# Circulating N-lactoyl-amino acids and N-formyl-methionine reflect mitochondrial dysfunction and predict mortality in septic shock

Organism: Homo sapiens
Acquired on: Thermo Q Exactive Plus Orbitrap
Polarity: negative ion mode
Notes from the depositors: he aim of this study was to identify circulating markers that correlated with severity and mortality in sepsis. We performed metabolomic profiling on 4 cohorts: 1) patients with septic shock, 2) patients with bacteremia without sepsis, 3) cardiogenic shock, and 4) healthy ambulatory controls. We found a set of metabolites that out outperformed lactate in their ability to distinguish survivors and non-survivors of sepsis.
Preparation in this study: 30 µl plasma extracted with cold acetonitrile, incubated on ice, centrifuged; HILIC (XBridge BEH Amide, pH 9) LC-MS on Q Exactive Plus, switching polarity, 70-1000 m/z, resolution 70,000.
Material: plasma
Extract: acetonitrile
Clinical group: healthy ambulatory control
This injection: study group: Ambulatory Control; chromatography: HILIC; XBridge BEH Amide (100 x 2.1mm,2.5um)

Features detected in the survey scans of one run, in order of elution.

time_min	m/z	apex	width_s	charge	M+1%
3.18	346.728	3.6e4	8	-	-
3.18	179.047	2.6e4	24	-	-
3.20	294.993	6.6e5	8	1	7
3.20	188.035	5.1e5	8	1	13
3.20	315.042	4.5e5	14	1	14
3.20	280.037	4.3e5	8	-	-
3.20	173.005	3.1e5	12	-	-
3.20	110.025	2.5e5	9	-	-
3.20	245.026	2.4e5	8	-	-
3.20	144.045	1.5e5	7	-	-
3.20	293.998	1.5e5	8	-	-
3.20	281.020	1.4e5	8	-	-
3.20	282.033	1.4e5	8	-	-
3.20	484.284	1.3e5	9	-	-
3.20	476.182	1.1e5	11	1	37
3.20	149.045	1.1e5	9	-	-
3.20	398.105	1.1e5	13	-	-
3.20	282.778	1.1e5	12	-	-
3.20	147.030	1.0e5	12	-	-
3.20	303.083	9.8e4	12	-	-
3.20	300.068	9.5e4	13	-	-
3.20	152.035	8.9e4	9	-	-
3.20	466.253	8.4e4	13	-	-
3.20	169.834	8.0e4	13	-	-
3.20	222.033	7.9e4	9	-	-
3.20	140.035	7.4e4	11	-	-
3.20	122.976	7.3e4	14	-	-
3.20	167.837	7.2e4	13	-	-
3.20	261.008	7.0e4	9	-	-
3.20	457.208	6.8e4	12	-	-
3.20	373.102	6.7e4	12	-	-
3.20	186.077	6.7e4	14	-	-
3.20	245.139	6.6e4	13	-	-
3.20	236.057	6.2e4	8	-	-
3.20	167.108	5.9e4	14	-	-
3.20	313.120	5.8e4	14	-	-
3.20	281.061	5.4e4	8	-	-
3.20	486.280	5.1e4	8	-	-
3.20	327.067	4.7e4	12	-	-
3.20	70.261	4.1e4	8	-	-
3.20	259.040	4.0e4	11	-	-
3.20	382.722	3.9e4	6	-	-
3.20	83.014	3.9e4	17	-	-
3.20	331.150	3.3e4	9	-	-
3.22	197.068	4.7e5	12	1	11
3.22	85.030	3.7e5	13	-	-
3.22	266.804	3.6e5	12	-	-
3.22	98.967	3.5e5	11	-	-
3.22	161.009	3.3e5	17	-	-
3.22	219.037	2.8e5	13	-	-
3.22	135.895	2.7e5	17	-	-
3.22	193.062	2.7e5	11	-	-
3.22	210.932	2.6e5	15	-	-
3.22	214.028	2.6e5	11	-	-
3.22	99.009	2.2e5	17	-	-
3.22	293.176	2.1e5	15	1	24
3.22	383.013	1.7e5	8	-	-
3.22	162.843	1.5e5	14	-	-
3.22	286.772	1.4e5	12	-	-
3.22	132.900	1.4e5	15	-	-
3.22	112.047	1.4e5	6	-	-
3.22	281.023	1.4e5	9	-	-
3.22	200.057	1.3e5	8	-	-
3.22	188.093	1.2e5	14	-	-
3.22	329.153	1.1e5	14	-	-
3.22	137.892	1.0e5	17	-	-
3.22	271.041	1.0e5	12	-	-
3.22	216.025	9.8e4	9	-	-
3.22	226.816	9.4e4	11	-	-
3.22	239.041	9.1e4	7	-	-
3.22	344.730	9.1e4	9	-	-
3.22	384.718	8.8e4	11	-	-
3.22	386.716	8.5e4	11	-	-
3.22	324.762	8.5e4	12	-	-
3.22	197.032	8.3e4	7	-	-
3.22	330.754	7.8e4	11	-	-
3.22	178.043	7.8e4	9	-	-
3.22	444.674	7.5e4	9	-	-
3.22	247.022	6.9e4	9	-	-
3.22	202.072	6.6e4	7	-	-
3.22	342.078	6.4e4	12	-	-
3.22	402.689	6.4e4	11	-	-
3.22	288.770	6.3e4	9	-	-
3.22	110.036	6.2e4	14	-	-
3.22	191.997	5.2e4	9	-	-
3.22	269.176	5.1e4	12	-	-
3.22	460.648	4.9e4	11	-	-
3.22	300.749	4.9e4	8	-	-
3.22	442.677	4.7e4	11	-	-
3.22	153.031	4.7e4	16	-	-
3.22	258.992	4.4e4	14	-	-
3.22	199.007	4.3e4	17	-	-
3.22	214.837	4.3e4	8	-	-
3.22	92.899	4.3e4	17	-	-
3.22	221.971	4.2e4	14	-	-
3.22	446.671	4.1e4	9	-	-
3.22	402.214	4.1e4	8	-	-
3.22	277.033	4.1e4	14	-	-
3.22	132.020	3.7e4	94	-	-
3.22	122.036	3.4e4	28	-	-
